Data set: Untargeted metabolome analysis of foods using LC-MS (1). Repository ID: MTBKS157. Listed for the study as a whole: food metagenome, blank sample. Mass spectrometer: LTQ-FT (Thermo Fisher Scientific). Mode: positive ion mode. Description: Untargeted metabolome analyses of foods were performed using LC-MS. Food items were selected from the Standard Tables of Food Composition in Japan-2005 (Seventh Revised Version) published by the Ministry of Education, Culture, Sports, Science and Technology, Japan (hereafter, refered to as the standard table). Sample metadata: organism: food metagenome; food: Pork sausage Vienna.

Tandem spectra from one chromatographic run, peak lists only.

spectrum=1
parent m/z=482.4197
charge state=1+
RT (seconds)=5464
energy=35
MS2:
149.1659 ... 46
157.1200 ... 24
165.0929 ... 19
167.2178 ... 20
181.1575 ... 15
184.9218 ... 28
213.1127 ... 17
226.9033 ... 39
241.1295 ... 38
255.0642 ... 82
264.9644 ... 13
268.9497 ... 56
283.2100 ... 91
297.1442 ... 35
311.3380 ... 100
325.3523 ... 69
339.3683 ... 92
352.1304 ... 20
353.2223 ... 20
367.4149 ... 53
381.3905 ... 21
423.1081 ... 69
//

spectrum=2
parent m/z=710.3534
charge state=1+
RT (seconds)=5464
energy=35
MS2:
597.2452 ... 100
//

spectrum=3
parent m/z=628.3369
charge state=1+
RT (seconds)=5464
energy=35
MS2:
355.4274 ... 2
359.3170 ... 7
507.2025 ... 2
542.1766 ... 2
543.5667 ... 6
560.9600 ... 2
597.2316 ... 100
609.8232 ... 7
611.1481 ... 38
//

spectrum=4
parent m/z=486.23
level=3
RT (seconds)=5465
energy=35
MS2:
166.0653 ... 3
192.1459 ... 4
229.1021 ... 10
251.0741 ... 2
284.1539 ... 3
293.1279 ... 2
310.2381 ... 7
319.1508 ... 3
326.2305 ... 3
336.2283 ... 12
338.1336 ... 3
345.2603 ... 4
364.2632 ... 2
373.1472 ... 50
401.1317 ... 100
458.2242 ... 51
468.4048 ... 3
//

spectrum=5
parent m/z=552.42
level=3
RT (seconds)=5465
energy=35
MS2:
154.1069 ... 23
171.0873 ... 11
226.0260 ... 21
414.4426 ... 13
442.2670 ... 49
493.1647 ... 100
494.5110 ... 33
//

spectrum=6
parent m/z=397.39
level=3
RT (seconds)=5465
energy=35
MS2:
122.9105 ... 5
139.0012 ... 3
179.3792 ... 4
180.9626 ... 4
243.4865 ... 12
262.3494 ... 3
277.0711 ... 10
295.1084 ... 100
313.2459 ... 4
//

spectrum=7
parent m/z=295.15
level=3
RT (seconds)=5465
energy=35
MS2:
138.5750 ... 100
152.8391 ... 28
181.1328 ... 18
193.0771 ... 60
194.8325 ... 18
221.2686 ... 50
277.0880 ... 73
//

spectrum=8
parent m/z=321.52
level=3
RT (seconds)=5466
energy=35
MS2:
95.1718 ... 37
97.0850 ... 5
106.6104 ... 11
108.9487 ... 6
111.0173 ... 6
150.7726 ... 4
176.7730 ... 3
219.1826 ... 3
303.3737 ... 100
//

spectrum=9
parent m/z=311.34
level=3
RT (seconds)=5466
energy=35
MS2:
112.8277 ... 7
123.0928 ... 34
191.0804 ... 64
209.1174 ... 100
227.0368 ... 30
241.0274 ... 41
255.2433 ... 31
269.2211 ... 4
//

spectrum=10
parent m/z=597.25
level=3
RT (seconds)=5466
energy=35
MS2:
201.1462 ... 3
227.0190 ... 6
253.0189 ... 3
286.0894 ... 20
312.2185 ... 21
336.3759 ... 2
338.2305 ... 6
362.2839 ... 2
390.3600 ... 3
399.3245 ... 3
409.2645 ... 4
427.2686 ... 19
468.3729 ... 3
470.2269 ... 2
484.2954 ... 13
494.2325 ... 3
512.2783 ... 100
//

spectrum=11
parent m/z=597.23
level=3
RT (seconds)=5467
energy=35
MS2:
186.9921 ... 7
201.0739 ... 10
227.2126 ... 12
253.0535 ... 4
277.3043 ... 5
286.2371 ... 12
312.2933 ... 48
338.2737 ... 15
348.5488 ... 4
364.1339 ... 12
365.8375 ... 3
383.3742 ... 11
399.2117 ... 8
427.2610 ... 30
468.3093 ... 10
470.3310 ... 5
484.4194 ... 35
494.2494 ... 8
512.3701 ... 100
579.4300 ... 2
//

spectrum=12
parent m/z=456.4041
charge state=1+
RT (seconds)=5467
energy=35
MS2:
136.9354 ... 4
277.1193 ... 5
295.1565 ... 24
397.3006 ... 100
//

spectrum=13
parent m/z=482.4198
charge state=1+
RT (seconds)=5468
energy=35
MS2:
157.0022 ... 11
180.9272 ... 24
191.1699 ... 22
195.2427 ... 18
209.1739 ... 13
219.2294 ... 13
227.1111 ... 16
233.1731 ... 24
241.1617 ... 21
255.0550 ... 42
269.1371 ... 58
283.2280 ... 70
297.1716 ... 71
303.3357 ... 50
311.2138 ... 57
321.2438 ... 100
325.3087 ... 52
339.2284 ... 53
353.3414 ... 46
367.3385 ... 28
381.3222 ... 11
423.1681 ... 81
//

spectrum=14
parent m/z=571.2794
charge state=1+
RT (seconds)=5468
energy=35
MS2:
486.2241 ... 100
552.5124 ... 5
//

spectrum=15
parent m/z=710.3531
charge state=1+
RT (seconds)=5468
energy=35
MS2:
512.1767 ... 2
597.3691 ... 100
//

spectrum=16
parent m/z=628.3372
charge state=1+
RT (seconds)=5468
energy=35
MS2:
359.2960 ... 2
507.3326 ... 5
597.2399 ... 100
610.0053 ... 3
611.2275 ... 23
//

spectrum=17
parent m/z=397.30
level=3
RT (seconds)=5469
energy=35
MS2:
123.2193 ... 6
124.9829 ... 6
137.1407 ... 5
138.6209 ... 3
214.9447 ... 10
251.0764 ... 2
277.3866 ... 20
294.3752 ... 9
295.1084 ... 100
313.4115 ... 9
//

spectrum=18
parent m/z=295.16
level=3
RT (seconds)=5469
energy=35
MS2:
95.2032 ... 77
146.4756 ... 100
220.7791 ... 96
//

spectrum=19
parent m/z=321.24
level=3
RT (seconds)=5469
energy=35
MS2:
111.1612 ... 15
149.1286 ... 8
191.0288 ... 30
207.2034 ... 10
263.2131 ... 13
303.2622 ... 100
//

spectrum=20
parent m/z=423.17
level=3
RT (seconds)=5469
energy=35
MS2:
138.8500 ... 56
210.8235 ... 30
227.3032 ... 43
280.0156 ... 74
325.0284 ... 41
339.0608 ... 30
353.4927 ... 22
361.8747 ... 100
//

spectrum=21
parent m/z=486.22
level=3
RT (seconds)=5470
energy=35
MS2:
229.1347 ... 10
283.8929 ... 3
310.2889 ... 7
314.3165 ... 2
319.1605 ... 3
330.9498 ... 2
336.2665 ... 12
345.3370 ... 8
364.1704 ... 3
373.2474 ... 40
383.2296 ... 2
401.1033 ... 100
403.0950 ... 2
458.2246 ... 50
468.2564 ... 11
//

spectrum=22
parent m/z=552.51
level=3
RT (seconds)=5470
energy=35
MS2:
170.0242 ... 4
229.1259 ... 11
380.5817 ... 2
493.4347 ... 100
494.3440 ... 23
510.8672 ... 15
525.6162 ... 13
544.0392 ... 3
//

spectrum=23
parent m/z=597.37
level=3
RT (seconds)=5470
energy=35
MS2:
200.9812 ... 7
227.0724 ... 11
253.1620 ... 5
286.1435 ... 26
312.1394 ... 38
338.3182 ... 10
362.2853 ... 3
364.2126 ... 3
390.2567 ... 3
399.1870 ... 4
427.1219 ... 19
449.4301 ... 5
468.2914 ... 4
470.2720 ... 4
475.4149 ... 2
484.3162 ... 27
494.3895 ... 5
512.2947 ... 100
579.5256 ... 2
//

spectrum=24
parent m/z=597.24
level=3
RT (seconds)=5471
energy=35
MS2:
199.1402 ... 8
225.2974 ... 11
227.1132 ... 21
229.1209 ... 5
253.1410 ... 11
277.2302 ... 6
286.1121 ... 38
305.1216 ... 5
312.2745 ... 100
338.2576 ... 35
351.2918 ... 7
362.4421 ... 10
364.1145 ... 5
381.2751 ... 13
383.4027 ... 5
390.2169 ... 10
399.1736 ... 9
427.2711 ... 20
449.3361 ... 12
468.5739 ... 5
484.2681 ... 25
512.2535 ... 87
//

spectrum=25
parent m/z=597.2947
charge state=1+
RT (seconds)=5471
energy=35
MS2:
201.1386 ... 3
227.0599 ... 6
286.1319 ... 21
312.1460 ... 28
338.1372 ... 5
364.3058 ... 3
390.2965 ... 4
399.2671 ... 4
427.2767 ... 15
468.2658 ... 2
484.2112 ... 14
494.3704 ... 2
512.2233 ... 100
//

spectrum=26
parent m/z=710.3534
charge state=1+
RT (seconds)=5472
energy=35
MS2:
312.2365 ... 3
596.7097 ... 5
597.3735 ... 100
//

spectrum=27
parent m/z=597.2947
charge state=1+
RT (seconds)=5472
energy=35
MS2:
201.0957 ... 3
227.1386 ... 5
286.1386 ... 8
287.2418 ... 10
312.2298 ... 10
313.2676 ... 11
314.1652 ... 5
338.1281 ... 2
339.2141 ... 3
384.2150 ... 2
390.4551 ... 3
391.3428 ... 2
400.1723 ... 3
427.1730 ... 5
428.2081 ... 8
469.2449 ... 3
485.1576 ... 22
486.3399 ... 4
495.2473 ... 2
512.3900 ... 25
513.3126 ... 100
514.3003 ... 28
//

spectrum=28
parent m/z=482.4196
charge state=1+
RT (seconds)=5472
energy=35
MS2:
163.0491 ... 31
177.0448 ... 23
181.1818 ... 25
241.0706 ... 47
255.1597 ... 49
269.1673 ... 67
270.1781 ... 23
283.1886 ... 74
284.1509 ... 23
297.0942 ... 64
303.3037 ... 67
304.3346 ... 29
311.2536 ... 55
312.2427 ... 25
321.2557 ... 93
325.3157 ... 75
339.2711 ... 48
340.2659 ... 24
353.1613 ... 66
367.1625 ... 30
423.2895 ... 100
424.4724 ... 35
//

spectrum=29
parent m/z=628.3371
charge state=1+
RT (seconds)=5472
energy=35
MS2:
597.2520 ... 100
611.3841 ... 9
//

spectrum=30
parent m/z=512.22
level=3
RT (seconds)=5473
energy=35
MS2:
225.1785 ... 5
277.1294 ... 8
279.2413 ... 7
305.1613 ... 8
324.2896 ... 4
338.0428 ... 6
348.1257 ... 4
364.2785 ... 4
371.1432 ... 4
373.3998 ... 4
381.4027 ... 7
382.9785 ... 5
385.0853 ... 11
390.2736 ... 14
399.2178 ... 47
401.2316 ... 4
409.2446 ... 10
427.1854 ... 100
429.0444 ... 6
468.3007 ... 4
484.3765 ... 30
494.3555 ... 18
//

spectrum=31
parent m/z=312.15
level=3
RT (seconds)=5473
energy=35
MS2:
111.9836 ... 6
227.1248 ... 100
//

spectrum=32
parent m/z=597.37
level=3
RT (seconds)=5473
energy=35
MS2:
201.0329 ... 5
227.0148 ... 7
253.0567 ... 2
260.2676 ... 3
277.3410 ... 2
279.1286 ... 2
286.2546 ... 31
312.2106 ... 39
336.3229 ... 4
338.2354 ... 18
364.2168 ... 4
385.3256 ... 3
390.1536 ... 3
399.2736 ... 6
427.1562 ... 15
449.4018 ... 5
468.2935 ... 3
484.2576 ... 22
494.3138 ... 3
512.2523 ... 100
//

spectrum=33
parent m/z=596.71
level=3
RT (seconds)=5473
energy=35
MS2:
201.1487 ... 5
210.9520 ... 4
214.2137 ... 2
227.0188 ... 10
255.1502 ... 4
260.2367 ... 3
286.2951 ... 13
312.2101 ... 18
338.2225 ... 7
364.2220 ... 5
383.2436 ... 4
390.3477 ... 14
399.0976 ... 8
427.1931 ... 16
449.3750 ... 3
461.4538 ... 2
468.4103 ... 2
484.2971 ... 20
512.3288 ... 100
514.3565 ... 2
//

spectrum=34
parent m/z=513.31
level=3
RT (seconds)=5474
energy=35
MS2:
253.2259 ... 6
276.5712 ... 7
278.2523 ... 11
280.0988 ... 7
294.3110 ... 6
357.4127 ... 7
370.2484 ... 7
384.2431 ... 27
385.3173 ... 12
390.7071 ... 9
391.3383 ... 23
398.2844 ... 10
399.3470 ... 13
400.2491 ... 35
410.2944 ... 17
427.4942 ... 49
428.2292 ... 100
429.3801 ... 7
430.2567 ... 9
469.1100 ... 6
485.3450 ... 47
495.2477 ... 25
//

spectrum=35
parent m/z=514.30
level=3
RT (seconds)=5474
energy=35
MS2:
255.1241 ... 5
258.9939 ... 8
260.3702 ... 7
268.1376 ... 11
279.0927 ... 5
280.2112 ... 11
288.5084 ... 8
298.3448 ... 9
339.2012 ... 8
347.0811 ... 10
369.3499 ... 7
384.3868 ... 10
386.3424 ... 6
387.5127 ... 17
392.3596 ... 31
401.3646 ... 37
410.0795 ... 8
427.6190 ... 15
428.2830 ... 23
429.2979 ... 100
486.3331 ... 22
496.3528 ... 10
//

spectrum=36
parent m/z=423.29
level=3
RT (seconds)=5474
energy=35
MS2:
168.8442 ... 24
212.8214 ... 10
219.3182 ... 28
241.1346 ... 11
255.1509 ... 81
297.0262 ... 23
311.5885 ... 54
321.5036 ... 22
339.1760 ... 100
352.9490 ... 24
367.2838 ... 31
381.4078 ... 50
411.2639 ... 15
//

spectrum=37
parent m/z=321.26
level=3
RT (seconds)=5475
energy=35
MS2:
109.1741 ... 5
121.5605 ... 24
124.9824 ... 3
137.1969 ... 13
155.2701 ... 7
167.4133 ... 5
168.8374 ... 3
191.0780 ... 3
220.7681 ... 5
303.4244 ... 100
//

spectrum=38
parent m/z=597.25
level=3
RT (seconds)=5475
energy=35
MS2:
180.7045 ... 5
201.2068 ... 6
211.0498 ... 6
227.1383 ... 19
253.2603 ... 12
260.1840 ... 3
264.9484 ... 5
286.2533 ... 41
312.2424 ... 100
338.2953 ... 39
358.9553 ... 7
362.5312 ... 6
364.2790 ... 18
385.1329 ... 7
390.3015 ... 4
399.3315 ... 6
401.1592 ... 4
427.3177 ... 23
449.3876 ... 5
468.3472 ... 13
484.4056 ... 43
512.2562 ... 91
//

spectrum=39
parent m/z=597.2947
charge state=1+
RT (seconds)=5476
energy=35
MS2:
201.1177 ... 4
227.0726 ... 8
286.2389 ... 26
312.2692 ... 41
338.2798 ... 6
364.2106 ... 3
390.2510 ... 3
399.2253 ... 2
427.2589 ... 11
449.3680 ... 2
468.2434 ... 2
484.2996 ... 15
494.3749 ... 3
512.3340 ... 100
//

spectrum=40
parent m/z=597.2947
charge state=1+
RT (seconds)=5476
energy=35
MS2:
201.1068 ... 3
227.0527 ... 5
228.1075 ... 2
286.2413 ... 9
287.1716 ... 9
312.1689 ... 14
313.2589 ... 14
314.2400 ... 2
339.1924 ... 5
391.2421 ... 4
400.1945 ... 3
427.1984 ... 5
428.2126 ... 9
429.1981 ... 2
484.4526 ... 3
485.2620 ... 10
486.3343 ... 2
495.1972 ... 5
512.2485 ... 15
513.2853 ... 100
514.2534 ... 19
//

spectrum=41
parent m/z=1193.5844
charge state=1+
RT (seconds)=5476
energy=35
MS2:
512.3965 ... 47
585.4868 ... 13
595.5443 ... 4
597.3878 ... 100
742.9440 ... 8
894.5975 ... 16
915.4890 ... 9
1034.6390 ... 8
1129.1333 ... 13
1138.7216 ... 13
1174.1249 ... 3
//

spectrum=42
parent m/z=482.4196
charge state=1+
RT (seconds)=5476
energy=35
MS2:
156.9427 ... 18
163.1022 ... 18
191.1714 ... 16
209.2016 ... 37
223.0798 ... 19
227.0593 ... 24
237.1211 ... 21
241.1091 ... 42
255.0686 ... 38
265.1871 ... 20
269.1541 ... 48
283.2670 ... 69
297.1648 ... 66
303.2432 ... 53
311.2607 ... 49
312.2004 ... 21
321.3380 ... 75
325.2873 ... 51
339.2245 ... 46
353.2148 ... 35
423.3321 ... 100
424.4693 ... 29
//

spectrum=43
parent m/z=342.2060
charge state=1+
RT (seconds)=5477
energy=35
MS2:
112.0058 ... 2
134.9799 ... 9
175.1550 ... 2
206.2332 ... 3
215.0761 ... 15
220.0917 ... 100
229.1584 ... 3
239.2065 ... 5
257.0826 ... 34
323.1523 ... 4
324.3229 ... 9
//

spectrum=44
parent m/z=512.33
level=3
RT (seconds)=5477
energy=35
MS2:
239.1349 ... 5
253.1362 ... 9
259.0384 ... 5
277.1631 ... 9
279.2396 ... 8
293.0632 ... 4
305.2475 ... 16
329.0283 ... 4
336.2202 ... 5
357.2483 ... 5
383.2178 ... 14
385.2443 ... 8
390.3415 ... 25
399.3164 ... 36
401.5049 ... 5
409.0881 ... 6
427.1724 ... 100
429.3219 ... 6
444.2647 ... 5
470.3925 ... 4
484.3325 ... 41
494.3071 ... 27
//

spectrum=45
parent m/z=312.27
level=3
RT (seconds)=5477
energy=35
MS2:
111.9720 ... 4
164.1330 ... 3
227.1468 ... 100
//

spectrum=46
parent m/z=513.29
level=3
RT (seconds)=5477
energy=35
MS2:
175.1080 ... 3
211.0542 ... 3
254.3048 ... 3
260.1426 ... 4
263.2279 ... 8
277.3608 ... 6
278.1499 ... 5
305.0645 ... 4
330.9750 ... 4
346.3549 ... 6
364.9549 ... 6
381.9886 ... 8
390.2705 ... 5
391.2588 ... 17
399.2128 ... 4
400.2666 ... 17
409.3494 ... 11
410.2111 ... 11
427.4442 ... 29
428.2814 ... 100
485.2391 ... 19
495.1202 ... 18
//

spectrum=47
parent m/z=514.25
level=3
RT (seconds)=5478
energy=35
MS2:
191.2291 ... 10
307.1806 ... 5
321.1091 ... 6
326.3278 ... 4
338.4534 ... 5
360.1631 ... 8
365.0975 ... 5
385.4286 ... 5
386.3432 ... 5
390.2802 ... 5
391.4691 ... 10
392.1866 ... 14
399.2712 ... 7
400.2084 ... 9
401.1617 ... 34
410.4188 ... 20
427.5298 ... 16
428.2931 ... 52
429.2539 ... 100
470.1366 ... 7
486.2589 ... 29
496.2768 ... 17
//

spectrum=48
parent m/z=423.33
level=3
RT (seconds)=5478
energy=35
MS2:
185.0941 ... 22
219.2742 ... 54
269.2803 ... 30
274.9663 ... 24
297.2470 ... 100
303.6048 ... 20
311.3210 ... 27
321.5429 ... 34
325.0544 ... 10
405.2476 ... 13
//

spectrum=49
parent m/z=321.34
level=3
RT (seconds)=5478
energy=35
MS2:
110.8629 ... 4
112.5861 ... 2
152.9843 ... 6
162.9609 ... 3
177.1239 ... 3
179.0009 ... 4
205.1742 ... 4
209.1804 ... 5
221.3551 ... 6
303.3997 ... 100
306.2237 ... 5
//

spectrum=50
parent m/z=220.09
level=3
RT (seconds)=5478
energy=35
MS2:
69.0487 ... 3
83.9580 ... 55
86.0045 ... 34
92.8246 ... 4
112.0445 ... 100
128.0010 ... 3
134.9764 ... 26
138.0363 ... 4
178.2397 ... 4
//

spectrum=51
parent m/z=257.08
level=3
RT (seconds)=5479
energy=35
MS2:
149.0158 ... 31
161.0616 ... 9
173.0771 ... 2
175.1165 ... 3
185.0845 ... 3
199.0983 ... 3
201.0729 ... 8
209.2040 ... 3
211.2242 ... 2
213.1003 ... 17
215.2000 ... 13
227.1575 ... 18
229.0803 ... 54
239.1544 ... 100
//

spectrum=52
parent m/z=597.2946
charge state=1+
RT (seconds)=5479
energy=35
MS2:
201.1234 ... 5
227.0526 ... 13
286.2475 ... 30
312.2386 ... 44
338.2445 ... 6
364.2426 ... 3
390.2618 ... 4
399.2416 ... 4
427.2091 ... 15
484.3778 ... 17
494.2971 ... 2
512.2902 ... 100
//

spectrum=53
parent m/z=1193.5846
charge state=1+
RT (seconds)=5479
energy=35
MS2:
399.3015 ... 2
449.3094 ... 3
512.2202 ... 3
595.1826 ... 3
597.2026 ... 100
753.6296 ... 2
782.6932 ... 7
921.3204 ... 3
972.3868 ... 3
1061.7227 ... 4
//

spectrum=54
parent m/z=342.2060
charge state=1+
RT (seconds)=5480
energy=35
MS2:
111.9574 ... 4
135.0204 ... 10
215.1637 ... 20
220.2412 ... 100
229.2056 ... 2
239.0908 ... 5
257.0382 ... 37
323.3358 ... 3
324.3474 ... 5
//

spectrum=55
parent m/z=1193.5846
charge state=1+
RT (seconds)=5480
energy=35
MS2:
512.3187 ... 9
597.2609 ... 100
//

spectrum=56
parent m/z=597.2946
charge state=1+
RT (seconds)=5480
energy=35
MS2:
226.9945 ... 4
228.0448 ... 4
286.1564 ... 14
287.2538 ... 12
288.1975 ... 4
312.2188 ... 14
313.2183 ... 13
314.1736 ... 3
337.3463 ... 2
338.2162 ... 4
339.1588 ... 6
400.2477 ... 2
427.1829 ... 3
428.2295 ... 8
429.3136 ... 3
470.3575 ... 2
484.4439 ... 3
485.3062 ... 15
486.2972 ... 3
512.4905 ... 22
513.2902 ... 100
514.2505 ... 27
//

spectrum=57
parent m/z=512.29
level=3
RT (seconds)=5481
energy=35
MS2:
239.2672 ... 4
277.1401 ... 12
279.1712 ... 7
287.1508 ... 3
305.0786 ... 14
336.3008 ... 3
345.1901 ... 4
352.9768 ... 4
362.1682 ... 3
371.2582 ... 6
381.1393 ... 7
383.2103 ... 6
385.2311 ... 12
390.3272 ... 25
399.2108 ... 39
409.2643 ... 7
411.2451 ... 5
427.3074 ... 100
429.2381 ... 4
468.2928 ... 4
484.1809 ... 29
494.4082 ... 11
//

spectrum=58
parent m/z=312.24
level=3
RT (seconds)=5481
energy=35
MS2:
111.9592 ... 6
227.1242 ... 100
//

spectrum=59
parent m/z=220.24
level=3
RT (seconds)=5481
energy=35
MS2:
65.0112 ... 4
68.8720 ... 13
83.9990 ... 98
85.9858 ... 74
112.0313 ... 100
116.8650 ... 3
135.0621 ... 30
//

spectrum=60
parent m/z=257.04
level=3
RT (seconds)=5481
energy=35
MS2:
134.9608 ... 27
160.8637 ... 5
172.9856 ... 15
174.9667 ... 16
177.1250 ... 4
180.9389 ... 2
185.2477 ... 5
189.1470 ... 10
196.8632 ... 4
209.1148 ... 7
213.2724 ... 9
215.1439 ... 15
227.1171 ... 4
229.2122 ... 33
239.1350 ... 100
//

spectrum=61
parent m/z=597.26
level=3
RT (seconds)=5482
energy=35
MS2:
201.1355 ... 5
227.0134 ... 7
253.0011 ... 2
286.2278 ... 21
312.1582 ... 39
338.3126 ... 6
353.2927 ... 2
364.2142 ... 2
383.3311 ... 2
390.2258 ... 3
399.2291 ... 4
427.1367 ... 15
449.4727 ... 4
468.4546 ... 4
475.3307 ... 3
484.3962 ... 18
494.3278 ... 3
512.2197 ... 100
//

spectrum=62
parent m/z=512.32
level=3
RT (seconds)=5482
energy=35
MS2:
175.0719 ... 6
277.0925 ... 18
278.9863 ... 4
281.0372 ... 5
295.2574 ... 34
304.9784 ... 6
371.8794 ... 9
381.4363 ... 67
399.2004 ... 20
427.0984 ... 100
444.1341 ... 15
468.4763 ... 46
484.3333 ... 6
//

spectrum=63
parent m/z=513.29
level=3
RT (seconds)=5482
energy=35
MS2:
254.1842 ... 6
280.1182 ... 7
282.2972 ... 4
299.3424 ... 7
306.3016 ... 4
343.3479 ... 4
365.3127 ... 5
372.2555 ... 6
374.2049 ... 4
382.0815 ... 7
384.1733 ... 16
386.3067 ... 9
390.1842 ... 6
391.2062 ... 25
400.2255 ... 20
427.2994 ... 26
428.3168 ... 100
429.3861 ... 8
469.4832 ... 8
471.4518 ... 4
485.3265 ... 54
495.4463 ... 15
//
